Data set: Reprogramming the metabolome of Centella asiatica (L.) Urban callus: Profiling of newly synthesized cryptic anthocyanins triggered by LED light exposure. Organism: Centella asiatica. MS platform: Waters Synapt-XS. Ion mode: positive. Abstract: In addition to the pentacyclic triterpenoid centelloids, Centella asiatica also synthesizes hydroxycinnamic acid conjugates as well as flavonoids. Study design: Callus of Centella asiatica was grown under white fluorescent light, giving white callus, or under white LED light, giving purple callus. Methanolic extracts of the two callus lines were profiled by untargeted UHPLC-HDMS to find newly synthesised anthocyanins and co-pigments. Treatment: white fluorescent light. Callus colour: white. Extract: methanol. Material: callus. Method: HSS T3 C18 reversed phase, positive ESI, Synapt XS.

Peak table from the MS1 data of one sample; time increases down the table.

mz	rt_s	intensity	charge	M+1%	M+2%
711.560	950	4.2e2	1	49	-
336.358	950	3.2e2	-	-	-
231.146	950	2.3e2	-	-	-
283.201	950	2.2e2	-	-	-
228.253	951	3.1e2	-	-	-
709.528	951	2.2e2	-	-	-
600.526	951	5.6e2	-	-	-
380.372	951	5.3e2	-	-	-
577.568	951	5.2e2	1	28	-
451.399	951	4.2e2	1	42	-
280.288	951	4.1e2	-	-	-
239.171	951	3.5e2	-	-	-
336.338	951	2.4e2	-	-	-
473.391	951	3.5e2	-	-	-
385.329	951	3.4e2	-	-	-
495.434	951	3.0e2	1	38	-
539.474	951	2.7e2	-	-	-
429.357	951	6.6e2	-	-	-
407.373	951	5.1e2	1	28	-
451.406	951	4.6e2	1	38	-
577.558	951	3.6e2	-	-	-
1085.763	951	2.8e2	1	38	14
1040.726	952	5.2e2	-	-	-
607.310	952	5.9e2	1	40	-
608.322	952	2.4e2	-	-	-
199.195	952	5.0e2	-	-	-
600.560	952	4.6e2	-	-	-
1041.756	952	2.1e2	1	67	-
1041.733	952	2.8e2	-	-	-
513.458	952	2.2e2	-	-	-
283.289	953	4.6e2	-	-	-
704.582	953	3.9e2	-	-	-
407.368	953	3.6e2	-	-	-
195.143	953	3.0e2	-	-	-
1041.718	953	2.6e2	1	42	18
996.698	953	8.0e2	1	56	20
687.559	953	5.1e2	-	-	-
997.713	953	4.6e2	1	36	11
688.553	954	2.9e2	-	-	-
337.302	954	2.4e2	-	-	-
300.312	954	2.7e2	-	-	-
891.619	954	2.6e2	-	-	-
688.583	954	2.6e2	1	34	-
388.380	954	2.1e2	-	-	-
170.112	954	5.0e2	-	-	-
688.564	954	3.6e2	-	-	-
600.526	955	4.0e2	-	-	-
953.641	955	2.9e2	-	-	-
704.596	955	3.5e2	1	54	25
644.540	955	2.5e2	-	-	-
279.257	955	2.4e2	-	-	-
556.487	955	4.9e2	-	-	-
341.296	955	2.6e2	-	-	-
476.439	956	3.5e2	1	30	-
468.435	956	7.6e2	-	-	-
476.434	956	3.4e2	1	32	-
336.342	956	3.1e2	-	-	-
385.322	956	2.2e2	-	-	-
473.388	956	2.2e2	1	36	-
407.376	956	5.8e2	-	-	-
199.199	956	5.2e2	-	-	-
363.343	956	7.4e2	-	-	-
432.408	956	4.8e2	-	-	-
429.356	956	4.0e2	-	-	-
451.397	956	3.8e2	1	36	-
776.555	957	4.6e2	1	63	26
451.402	957	3.5e2	-	-	-
469.437	957	2.5e2	-	-	-
495.430	957	2.4e2	-	-	-
777.535	957	2.2e2	1	28	-
759.506	957	2.2e2	1	61	-
577.567	957	5.3e2	-	-	-
732.502	957	2.8e2	-	-	-
385.330	957	2.3e2	-	-	-
195.140	957	2.2e2	-	-	-
776.544	957	5.0e2	1	58	24
704.585	957	4.1e2	-	-	-
732.515	957	3.8e2	1	66	-
711.554	957	3.6e2	-	-	-
174.144	957	5.7e2	-	-	-
268.295	957	3.2e2	-	-	-
688.473	958	3.0e2	-	-	-
601.579	958	3.6e2	-	-	-
688.486	958	2.7e2	1	62	-
209.121	958	2.7e2	-	-	-
600.571	959	3.2e2	-	-	-
363.203	959	2.7e2	-	-	-
179.080	959	2.4e2	-	-	-
230.161	959	3.9e2	-	-	-
158.111	959	3.8e2	-	-	-
313.300	959	3.1e2	-	-	-
644.463	959	2.4e2	1	45	-
281.273	959	4.1e2	-	-	-
711.565	959	3.4e2	1	43	-
187.144	959	7.8e2	-	-	-
704.596	960	3.8e2	-	-	-
280.185	960	2.2e2	-	-	-
711.544	960	2.2e2	-	-	-
170.112	960	6.6e2	-	-	-
354.317	960	6.3e2	-	-	-
171.165	961	7.1e2	-	-	-
207.144	961	5.3e2	-	-	-
158.168	962	4.9e2	-	-	-
199.204	964	2.4e2	-	-	-
174.142	965	2.4e2	-	-	-
256.284	967	3.8e2	-	-	-
297.317	967	3.7e2	-	-	-
482.446	967	3.2e2	-	-	-
438.416	968	2.7e2	-	-	-
526.477	968	4.6e2	-	-	-
570.516	968	2.7e2	1	29	-
570.493	968	2.6e2	-	-	-
526.482	970	2.3e2	-	-	-
279.116	972	2.6e2	-	-	-
270.301	978	3.1e2	-	-	-
607.342	1007	2.3e2	1	60	-
279.116	1019	2.5e2	-	-	-
279.118	1031	2.7e2	-	-	-
229.162	1079	3.3e2	-	-	-
124.097	1079	4.9e2	-	-	-
218.161	1079	4.8e2	-	-	-
243.962	1079	4.1e2	-	-	-
353.251	1079	7.9e2	-	-	-
312.221	1079	7.2e2	-	-	-
392.262	1079	7.1e2	-	-	-
148.100	1079	5.6e2	-	-	-
733.535	1079	5.0e2	-	-	-
189.130	1079	4.4e2	-	-	-
182.157	1079	2.8e2	-	-	-
755.531	1079	2.7e2	-	-	-
704.584	1079	5.8e2	1	44	15
231.159	1079	4.8e2	-	-	-
185.643	1079	3.7e2	-	-	-
728.586	1080	3.8e2	-	-	-
725.492	1080	2.2e2	-	-	-
576.551	1080	7.4e2	1	21	10
182.004	1080	7.2e2	-	-	-
192.080	1080	6.9e2	-	-	-
217.125	1080	4.4e2	-	-	-
219.001	1080	4.2e2	-	-	-
599.554	1080	4.2e2	-	-	-
687.554	1080	4.1e2	1	43	-
260.034	1080	3.9e2	-	-	-
125.997	1080	3.8e2	-	-	-
725.509	1080	3.0e2	1	34	-
186.000	1080	2.7e2	-	-	-
152.050	1080	2.4e2	-	-	-
711.579	1080	2.3e2	-	-	-
425.296	1080	2.2e2	-	-	-
183.002	1080	5.1e2	-	-	-
225.048	1080	4.6e2	-	-	-
424.802	1080	3.9e2	-	-	-
201.992	1080	3.3e2	-	-	-
209.123	1080	3.1e2	-	-	-
404.286	1080	3.1e2	-	-	-
711.548	1080	2.8e2	-	-	-
184.020	1080	2.1e2	-	-	-
223.035	1081	5.5e2	-	-	-
243.026	1081	4.2e2	-	-	-
207.035	1081	4.1e2	-	-	-
404.779	1081	2.5e2	-	-	-
224.009	1081	3.8e2	-	-	-
233.976	1081	2.2e2	-	-	-
190.998	1081	2.1e2	-	-	-
216.001	1081	2.5e2	-	-	-
158.111	1081	2.2e2	-	-	-
306.005	1081	2.2e2	-	-	-
230.164	1082	3.2e2	-	-	-
228.004	1082	2.7e2	-	-	-
359.266	1082	2.8e2	-	-	-
264.979	1082	4.4e2	-	-	-
200.007	1082	2.2e2	-	-	-
225.152	1082	2.3e2	-	-	-
230.161	1084	2.4e2	-	-	-
224.148	1084	2.2e2	-	-	-
393.915	1084	2.1e2	-	-	-
187.143	1085	3.4e2	-	-	-
200.008	1085	2.1e2	-	-	-
359.272	1086	2.4e2	-	-	-
174.143	1087	2.8e2	-	-	-
416.938	1088	4.2e2	-	-	-
360.935	1088	2.8e2	-	-	-
262.911	1088	2.5e2	-	-	-
257.956	1088	5.6e2	-	-	-
416.927	1088	3.4e2	-	-	-
322.987	1088	2.4e2	-	-	-
281.955	1088	3.7e2	-	-	-
199.198	1089	2.2e2	-	-	-
280.120	1089	4.0e2	-	-	-
171.164	1089	4.0e2	-	-	-
280.123	1090	2.7e2	-	-	-
158.111	1091	2.1e2	-	-	-
191.011	1091	2.4e2	-	-	-
200.006	1092	3.1e2	-	-	-
354.317	1096	3.2e2	-	-	-
264.976	1097	2.5e2	-	-	-
280.123	1098	2.9e2	-	-	-
264.979	1099	2.7e2	-	-	-
199.047	1100	2.6e2	-	-	-
354.317	1100	2.2e2	-	-	-
